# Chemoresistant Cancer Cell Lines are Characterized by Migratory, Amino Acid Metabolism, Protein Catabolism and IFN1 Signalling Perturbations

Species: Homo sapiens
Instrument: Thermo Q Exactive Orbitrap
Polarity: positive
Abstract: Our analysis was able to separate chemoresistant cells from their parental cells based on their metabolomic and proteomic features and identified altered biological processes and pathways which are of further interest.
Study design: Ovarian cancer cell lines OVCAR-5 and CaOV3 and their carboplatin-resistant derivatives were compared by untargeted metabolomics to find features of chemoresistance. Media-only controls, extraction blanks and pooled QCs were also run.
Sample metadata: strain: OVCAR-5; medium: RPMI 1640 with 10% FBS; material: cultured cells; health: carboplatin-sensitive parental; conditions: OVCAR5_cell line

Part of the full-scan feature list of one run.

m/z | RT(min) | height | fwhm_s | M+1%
145.007 | 0.99 | 1.5e6 | 7 | -
146.958 | 0.99 | 1.4e6 | 7 | -
233.939 | 1.11 | 8.1e5 | 25 | -
144.935 | 1.14 | 1.3e6 | 53 | -
146.996 | 1.17 | 8.6e5 | 11 | -
146.992 | 1.23 | 2.0e6 | 151 | -
146.974 | 1.26 | 6.1e5 | 15 | -
351.752 | 1.28 | 6.1e5 | 5 | -
114.091 | 1.28 | 5.7e5 | 95 | -
684.572 | 1.29 | 7.0e5 | 59 | -
501.716 | 1.31 | 5.9e5 | 28 | -
145.004 | 1.34 | 2.9e6 | 5 | -
147.003 | 1.34 | 1.4e6 | 14 | -
272.233 | 1.34 | 6.9e5 | 42 | -
144.960 | 1.37 | 2.0e6 | 7 | -
144.967 | 1.37 | 1.7e6 | 16 | -
232.190 | 1.38 | 6.3e5 | 31 | -
513.675 | 1.41 | 6.4e5 | 27 | -
331.813 | 1.44 | 6.5e5 | 8 | -
332.122 | 1.46 | 7.0e5 | 25 | -
147.004 | 1.50 | 9.3e5 | 6 | -
376.747 | 1.50 | 5.6e5 | 22 | -
168.069 | 1.52 | 7.9e5 | 14 | -
146.933 | 1.53 | 6.2e5 | 107 | -
145.025 | 1.59 | 1.0e6 | 23 | -
329.845 | 1.59 | 5.9e5 | 37 | -
331.813 | 1.62 | 6.0e5 | 15 | -
351.751 | 1.62 | 5.9e5 | 16 | -
233.939 | 1.64 | 8.4e5 | 14 | -
418.777 | 1.64 | 7.1e5 | 35 | -
212.106 | 1.64 | 5.7e5 | 91 | -
145.001 | 1.66 | 3.4e6 | 20 | -
147.000 | 1.66 | 1.6e6 | 15 | -
146.961 | 1.67 | 9.1e5 | 15 | -
146.964 | 1.69 | 9.4e5 | 13 | -
150.112 | 1.69 | 7.6e5 | 82 | -
144.967 | 1.78 | 1.4e6 | 5 | -
351.752 | 1.78 | 9.5e5 | 4 | -
151.097 | 1.78 | 5.7e5 | 65 | -
131.962 | 1.81 | 8.7e5 | 74 | -
144.960 | 1.82 | 3.1e6 | 6 | -
146.957 | 1.82 | 1.4e6 | 6 | -
233.869 | 1.82 | 7.2e5 | 21 | -
145.005 | 1.91 | 1.8e6 | 7 | -
144.962 | 1.93 | 2.6e6 | 5 | -
168.069 | 1.93 | 7.2e5 | 12 | -
599.402 | 1.93 | 6.5e5 | 47 | -
233.924 | 1.97 | 5.7e5 | 7 | -
145.002 | 1.99 | 2.6e6 | 10 | -
147.000 | 1.99 | 1.3e6 | 6 | -
144.934 | 1.99 | 1.2e6 | 29 | -
501.715 | 1.99 | 6.6e5 | 32 | -
145.008 | 2.00 | 7.0e5 | 11 | -
279.159 | 2.00 | 6.2e5 | 48 | -
227.677 | 2.10 | 7.1e5 | 26 | -
335.809 | 2.10 | 6.1e5 | 33 | -
331.813 | 2.11 | 6.0e5 | 16 | -
233.924 | 2.13 | 1.0e6 | 5 | -
171.149 | 2.13 | 6.5e5 | 46 | -
130.159 | 2.13 | 5.6e5 | 33 | -
147.000 | 2.19 | 1.0e6 | 6 | -
145.008 | 2.19 | 6.9e5 | 5 | -
424.742 | 2.19 | 6.8e5 | 56 | -
513.676 | 2.22 | 5.9e5 | 22 | -
227.187 | 2.23 | 6.0e5 | 16 | -
351.752 | 2.25 | 7.5e5 | 40 | -
145.026 | 2.28 | 1.2e6 | 18 | -
145.005 | 2.29 | 3.2e6 | 12 | -
144.963 | 2.32 | 3.6e6 | 11 | -
146.960 | 2.32 | 1.6e6 | 8 | -
147.003 | 2.32 | 1.5e6 | 15 | -
233.875 | 2.32 | 6.7e5 | 8 | -
144.966 | 2.35 | 2.1e6 | 28 | -
146.964 | 2.35 | 8.5e5 | 9 | -
224.128 | 2.40 | 5.6e5 | 43 | -
329.845 | 2.43 | 6.0e5 | 15 | -
146.957 | 2.46 | 8.2e5 | 16 | -
146.996 | 2.48 | 1.1e6 | 42 | -
233.924 | 2.48 | 6.2e5 | 7 | -
145.002 | 2.49 | 3.6e6 | 13 | -
147.001 | 2.49 | 1.7e6 | 12 | -
144.105 | 2.51 | 8.2e5 | 9 | -
145.868 | 2.51 | 7.7e5 | 7 | -
145.007 | 2.57 | 7.8e5 | 4 | -
326.823 | 2.57 | 6.0e5 | 17 | -
233.939 | 2.58 | 8.0e5 | 23 | -
232.191 | 2.58 | 5.8e5 | 63 | -
233.924 | 2.60 | 7.6e5 | 8 | -
95.060 | 2.64 | 5.7e5 | 36 | -
511.678 | 2.72 | 5.7e5 | 15 | -
145.005 | 2.73 | 2.5e6 | 8 | -
144.963 | 2.75 | 2.2e6 | 10 | -
599.402 | 2.75 | 7.4e5 | 41 | -
418.777 | 2.75 | 7.3e5 | 35 | -
233.934 | 2.75 | 6.5e5 | 9 | -
146.961 | 2.76 | 9.8e5 | 21 | -
171.149 | 2.78 | 6.2e5 | 7 | -
256.059 | 2.78 | 6.2e5 | 26 | -
209.165 | 2.79 | 6.1e5 | 12 | -
597.639 | 2.81 | 9.4e5 | 18 | -
147.029 | 2.81 | 5.7e5 | 36 | -
156.077 | 2.82 | 9.8e5 | 24 | -
331.254 | 2.82 | 6.6e5 | 12 | -
141.114 | 2.89 | 1.8e6 | 70 | -
147.005 | 2.89 | 7.7e5 | 16 | -
680.573 | 2.90 | 7.5e5 | 23 | -
145.002 | 2.92 | 3.1e6 | 12 | -
144.960 | 2.92 | 2.7e6 | 9 | -
144.966 | 2.92 | 1.8e6 | 12 | -
145.027 | 2.92 | 1.2e6 | 35 | -
146.957 | 2.92 | 1.2e6 | 7 | -
146.964 | 2.92 | 7.8e5 | 11 | -
151.097 | 2.93 | 6.9e5 | 65 | -
376.747 | 2.93 | 5.8e5 | 25 | -
511.677 | 2.95 | 6.5e5 | 6 | -
797.529 | 2.96 | 1.1e6 | 5 | -
594.645 | 2.96 | 5.9e5 | 6 | -
88.063 | 2.98 | 7.8e5 | 4 | -
775.549 | 2.99 | 2.4e6 | 7 | 70
814.558 | 2.99 | 1.5e6 | 10 | -
812.542 | 2.99 | 1.5e6 | 9 | 64
810.527 | 2.99 | 1.1e6 | 6 | -
778.560 | 2.99 | 8.2e5 | 5 | 48
239.139 | 2.99 | 7.7e5 | 106 | -
339.289 | 3.01 | 2.6e6 | 8 | -
816.573 | 3.01 | 1.9e6 | 8 | 60
738.527 | 3.01 | 1.4e6 | 8 | 61
215.035 | 3.01 | 1.3e6 | 8 | -
885.548 | 3.01 | 1.1e6 | 6 | 80
884.542 | 3.01 | 9.8e5 | 6 | -
819.588 | 3.01 | 9.7e5 | 5 | 79
771.509 | 3.01 | 8.1e5 | 9 | 62
747.517 | 3.01 | 8.0e5 | 5 | -
677.419 | 3.02 | 1.3e6 | 8 | -
684.571 | 3.02 | 1.1e6 | 15 | -
682.574 | 3.02 | 1.1e6 | 17 | -
577.520 | 3.02 | 9.9e5 | 8 | -
476.301 | 3.02 | 7.3e5 | 6 | -
577.367 | 3.02 | 6.1e5 | 5 | -
369.351 | 3.04 | 3.0e6 | 7 | 23
651.404 | 3.04 | 2.4e6 | 8 | 50
902.574 | 3.04 | 2.1e6 | 7 | 59
570.473 | 3.04 | 1.5e6 | 8 | -
679.435 | 3.04 | 1.3e6 | 8 | -
852.558 | 3.05 | 3.1e6 | 8 | 40
760.511 | 3.05 | 2.5e6 | 6 | 65
904.590 | 3.05 | 2.5e6 | 8 | 59
906.605 | 3.05 | 1.9e6 | 7 | 53
863.564 | 3.05 | 1.4e6 | 5 | -
603.535 | 3.05 | 1.2e6 | 8 | 61
815.561 | 3.05 | 7.6e5 | 8 | -
97.843 | 3.05 | 6.2e5 | 5 | -
475.297 | 3.07 | 2.1e6 | 8 | -
144.963 | 3.07 | 1.4e6 | 10 | -
878.575 | 3.07 | 1.4e6 | 9 | 70
460.294 | 3.07 | 1.0e6 | 11 | -
145.029 | 3.07 | 8.9e5 | 11 | -
801.551 | 3.08 | 2.9e6 | 6 | 60
708.511 | 3.08 | 2.6e6 | 6 | 40
618.313 | 3.08 | 2.5e6 | 9 | 48
674.461 | 3.08 | 2.0e6 | 9 | -
1210.815 | 3.08 | 1.9e6 | 6 | 66
854.571 | 3.08 | 1.5e6 | 7 | 47
480.406 | 3.08 | 1.3e6 | 8 | -
908.619 | 3.08 | 1.2e6 | 8 | -
990.664 | 3.08 | 1.1e6 | 9 | 79
551.505 | 3.08 | 1.0e6 | 10 | -
660.576 | 3.08 | 7.8e5 | 4 | -
612.555 | 3.10 | 2.8e6 | 13 | 33
584.524 | 3.10 | 2.6e6 | 7 | 24
558.509 | 3.10 | 1.9e6 | 14 | 38
530.479 | 3.10 | 1.8e6 | 8 | -
752.550 | 3.10 | 1.2e6 | 14 | -
401.325 | 3.10 | 1.1e6 | 5 | -
588.484 | 3.10 | 9.1e5 | 6 | -
722.512 | 3.10 | 8.2e5 | 7 | -
586.439 | 3.11 | 3.3e6 | 6 | -
436.342 | 3.11 | 2.8e6 | 9 | 28
839.338 | 3.11 | 2.7e6 | 13 | 67
748.526 | 3.11 | 2.0e6 | 12 | 63
419.316 | 3.11 | 1.4e6 | 11 | -
751.546 | 3.11 | 1.4e6 | 6 | -
463.379 | 3.11 | 1.2e6 | 10 | -
603.467 | 3.11 | 1.1e6 | 5 | -
636.556 | 3.11 | 8.9e5 | 9 | -
610.184 | 3.13 | 2.3e6 | 7 | 51
87.511 | 3.13 | 2.2e6 | 5 | -
930.270 | 3.13 | 1.5e6 | 11 | -
745.548 | 3.13 | 1.1e6 | 5 | -
429.373 | 3.14 | 1.6e6 | 12 | -
536.166 | 3.14 | 1.5e6 | 8 | 92
502.316 | 3.14 | 1.5e6 | 19 | -
408.310 | 3.14 | 9.3e5 | 9 | -
928.274 | 3.14 | 9.0e5 | 7 | -
324.866 | 3.14 | 8.4e5 | 5 | -
841.336 | 3.16 | 3.5e6 | 13 | 48
1000.784 | 3.16 | 2.2e6 | 9 | 73
648.462 | 3.16 | 2.1e6 | 7 | -
798.587 | 3.16 | 2.1e6 | 7 | 63
418.353 | 3.16 | 2.1e6 | 18 | -
